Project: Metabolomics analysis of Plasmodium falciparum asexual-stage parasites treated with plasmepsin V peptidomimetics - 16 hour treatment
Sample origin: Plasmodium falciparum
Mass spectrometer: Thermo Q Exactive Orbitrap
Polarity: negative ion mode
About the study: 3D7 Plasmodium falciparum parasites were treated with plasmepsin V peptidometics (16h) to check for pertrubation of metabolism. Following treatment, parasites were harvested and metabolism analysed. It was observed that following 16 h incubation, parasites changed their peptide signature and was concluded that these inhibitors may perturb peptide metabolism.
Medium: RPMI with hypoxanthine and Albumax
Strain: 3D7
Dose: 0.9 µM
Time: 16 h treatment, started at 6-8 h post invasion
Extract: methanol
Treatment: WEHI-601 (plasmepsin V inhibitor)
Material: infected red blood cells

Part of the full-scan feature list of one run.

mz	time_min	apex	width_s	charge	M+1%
255.113	7.62	4.1e5	5	-	-
805.448	7.62	4.1e5	4	-	-
241.144	7.62	3.9e5	5	-	-
612.369	7.62	3.7e5	4	-	-
601.257	7.62	3.6e5	6	-	-
371.060	7.62	3.6e5	3	-	-
199.098	7.62	3.5e5	4	-	-
287.161	7.62	3.3e5	4	-	-
121.030	7.63	3.7e7	4	1	6
152.072	7.63	2.6e6	4	-	-
210.077	7.63	1.4e6	4	-	-
208.062	7.63	1.3e6	4	-	-
375.031	7.63	1.2e6	5	-	-
528.268	7.63	1.1e6	3	1	46
224.166	7.63	1.0e6	4	-	-
298.190	7.63	7.3e5	3	-	-
143.071	7.63	7.1e5	5	-	-
134.047	7.63	6.5e5	4	-	-
129.056	7.63	5.7e5	5	-	-
133.087	7.63	5.1e5	4	-	-
415.023	7.63	4.9e5	4	-	-
170.082	7.63	4.6e5	5	-	-
136.040	7.63	4.0e5	3	-	-
641.276	7.63	3.9e5	6	-	-
411.775	7.63	3.8e5	3	-	-
138.056	7.65	2.0e7	5	1	7
242.067	7.65	5.9e5	5	-	-
482.254	7.65	4.6e5	4	2	44
254.698	7.65	3.0e5	6	-	-
380.257	7.65	3.0e5	4	-	-
244.020	7.65	2.8e5	5	-	-
481.750	7.65	2.8e5	4	-	-
314.900	7.73	2.8e5	100	-	-
440.887	7.74	4.4e5	105	-	-
294.904	7.82	9.2e6	119	-	-
334.896	7.82	7.0e6	118	-	-
190.944	7.82	3.0e5	109	-	-
228.932	7.84	1.7e7	125	-	-
184.968	7.84	6.6e6	149	-	-
268.924	7.84	1.4e6	116	1	5
145.984	7.84	6.4e5	37	-	-
168.067	7.85	7.9e5	10	1	11
506.832	7.90	1.7e6	125	1	9
824.727	7.90	1.4e6	128	-	-
665.779	7.90	5.8e5	119	-	-
400.868	7.92	7.2e6	125	-	-
194.049	7.92	2.8e5	14	-	-
440.860	7.93	2.1e6	122	-	-
378.886	7.95	9.7e5	112	-	-
206.950	7.96	8.0e6	132	-	-
791.743	8.00	3.5e5	117	-	-
347.886	8.03	2.6e6	125	-	-
367.882	8.06	1.9e6	126	-	-
1014.673	8.06	3.6e5	127	-	-
908.709	8.06	2.9e5	126	-	-
229.935	8.07	4.6e5	116	-	-
188.939	8.09	2.0e7	128	-	-
738.760	8.12	4.0e5	119	-	-
166.957	8.17	4.7e6	142	-	-
312.914	8.17	3.4e6	119	-	-
295.907	8.17	4.0e5	105	-	-
246.942	8.17	3.5e5	109	-	-
122.968	8.22	1.3e7	136	-	-
140.978	8.22	4.6e6	143	-	-
96.988	8.22	3.6e5	143	-	-
186.056	8.26	1.1e6	13	1	14
272.922	8.30	1.6e6	124	-	-
142.066	8.30	3.6e5	15	-	-
100.986	8.31	9.2e6	126	-	-
228.956	8.31	3.4e5	129	-	-
559.815	8.36	4.8e5	117	-	-
162.960	8.38	4.8e6	120	-	-
685.778	8.41	5.0e5	118	-	-
771.745	8.41	4.1e5	115	-	-
718.762	8.42	7.9e5	125	-	-
612.798	8.44	1.8e6	127	-	-
401.871	8.45	4.4e5	114	-	-
844.728	8.47	2.9e5	117	-	-
930.692	8.49	7.7e5	128	-	-
218.103	8.50	5.0e5	17	-	-
632.795	8.50	3.7e5	117	-	-
579.812	8.66	5.0e5	120	-	-
654.789	8.77	2.8e5	116	-	-
179.059	8.93	4.6e5	15	2	21
359.125	8.95	6.8e5	15	1	24
1036.656	9.22	3.5e5	122	-	-
89.024	9.34	4.8e5	11	-	-
632.174	9.58	7.5e5	130	-	-
89.024	9.69	1.7e6	12	-	-
633.177	9.69	3.1e5	132	-	-
164.072	9.74	2.7e6	16	1	10
89.024	9.74	1.7e6	8	-	-
236.998	9.85	4.2e5	13	-	-
135.031	9.87	8.1e6	13	1	5
157.013	9.87	2.9e6	13	1	6
197.006	9.87	1.5e6	13	1	6
302.970	9.87	7.0e5	13	1	7
351.919	9.87	4.3e5	14	-	-
298.937	9.87	4.1e5	13	-	-
474.906	9.87	3.0e5	13	-	-
408.934	9.87	2.8e5	13	-	-
262.977	9.88	6.7e5	13	-	-
331.923	9.88	5.0e5	14	-	-
368.942	9.88	4.5e5	12	1	10
219.014	9.88	3.8e5	12	-	-
404.901	9.88	3.1e5	15	-	-
384.905	9.90	4.1e5	14	2	24
437.888	9.90	3.3e5	13	-	-
100.986	9.96	6.3e6	4	-	-
488.917	10.12	3.4e5	25	1	8
150.017	10.18	4.6e5	17	1	8
190.010	10.18	3.0e5	16	-	-
128.035	10.20	7.6e6	17	1	6
455.931	10.26	3.1e5	28	-	-
487.306	10.29	3.9e5	27	1	29
131.091	10.29	3.7e5	17	-	-
130.087	10.34	5.1e6	16	-	-
554.985	10.34	4.4e5	35	-	-
660.950	10.34	3.1e5	29	-	-
576.967	10.37	5.2e5	42	-	-
237.138	10.37	3.6e5	9	-	-
405.030	10.40	1.2e6	30	1	11
471.002	10.40	6.5e5	31	-	-
449.020	10.40	4.2e5	25	-	-
533.003	10.41	3.6e5	29	1	8
366.041	10.43	3.3e5	23	-	-
277.084	10.46	8.5e5	16	1	6
300.095	10.46	3.3e5	17	-	-
365.038	10.48	2.9e6	21	-	-
343.056	10.48	2.1e6	19	1	13
915.599	10.48	1.8e6	15	-	-
237.059	10.48	5.7e5	10	-	-
259.073	10.49	1.7e7	17	1	8
299.066	10.49	4.4e6	19	1	10
303.063	10.49	1.1e6	18	1	12
237.091	10.51	1.2e8	16	1	9
475.190	10.51	3.2e6	11	1	20
519.154	10.51	1.3e6	13	1	22
625.119	10.51	4.7e5	16	1	39
257.058	10.51	4.0e5	20	-	-
689.430	10.52	6.7e6	18	1	42
497.172	10.52	3.8e6	11	1	20
299.092	10.52	3.2e6	16	-	-
916.602	10.52	9.4e5	15	1	38
427.039	10.52	3.4e5	22	-	-
237.066	10.54	1.0e6	13	-	-
603.137	10.54	6.8e5	14	-	-
237.124	10.55	5.0e5	19	-	-
709.102	10.55	3.1e5	17	-	-
259.129	10.55	2.9e5	17	-	-
488.917	10.68	3.3e5	8	-	-
130.087	10.79	5.3e6	14	1	7
268.924	10.79	2.9e5	85	-	-
178.072	10.81	3.3e5	15	-	-
514.325	10.82	3.0e6	29	1	28
170.080	10.82	3.4e5	15	1	8
214.070	10.82	3.3e5	14	1	8
100.986	10.95	3.4e6	11	-	-
294.904	10.97	2.0e6	88	-	-
334.896	10.97	1.9e6	87	1	4
612.798	10.97	9.8e5	67	1	9
506.832	10.97	8.5e5	78	-	-
400.868	10.98	2.9e6	76	1	6
347.886	10.98	1.3e6	64	1	6
367.882	10.98	1.0e6	63	1	6
824.727	10.98	8.0e5	57	1	10
312.914	10.98	7.4e5	97	1	5
484.850	10.98	4.9e5	75	1	8
930.692	10.98	4.1e5	54	1	15
718.763	10.98	3.7e5	48	-	-
440.861	11.05	9.2e5	78	-	-
546.823	11.05	3.6e5	79	1	9
148.044	11.18	2.0e6	15	1	5
188.036	11.18	3.2e5	15	-	-
124.991	11.22	5.6e5	15	-	-
203.083	11.26	1.1e6	17	1	14
222.098	11.68	2.9e5	16	-	-
166.054	11.86	1.9e6	261	-	-
149.046	11.94	6.7e5	19	1	7
100.986	12.05	1.2e6	10	-	-
178.044	12.07	2.8e5	27	-	-
116.072	12.08	1.3e6	16	1	7
87.009	12.08	3.0e5	9	-	-
177.041	12.15	4.1e6	28	-	-
87.009	12.15	3.4e5	11	-	-
100.986	12.23	9.7e5	20	-	-
114.056	12.31	9.5e5	17	1	7
290.088	12.33	1.6e6	20	1	13
236.078	12.41	5.0e5	15	1	9
287.052	12.47	1.4e6	15	1	11
135.030	12.54	1.9e6	19	1	5
100.986	12.57	7.5e5	11	-	-
100.986	12.73	6.3e5	21	-	-
179.056	12.78	9.5e6	29	1	6
180.067	12.78	3.5e6	17	1	12
202.049	12.78	1.1e6	19	1	10
242.041	12.78	6.7e5	19	1	12
308.013	12.80	5.3e5	20	1	12
201.038	12.80	3.5e5	27	-	-
211.001	12.90	9.8e5	15	1	6
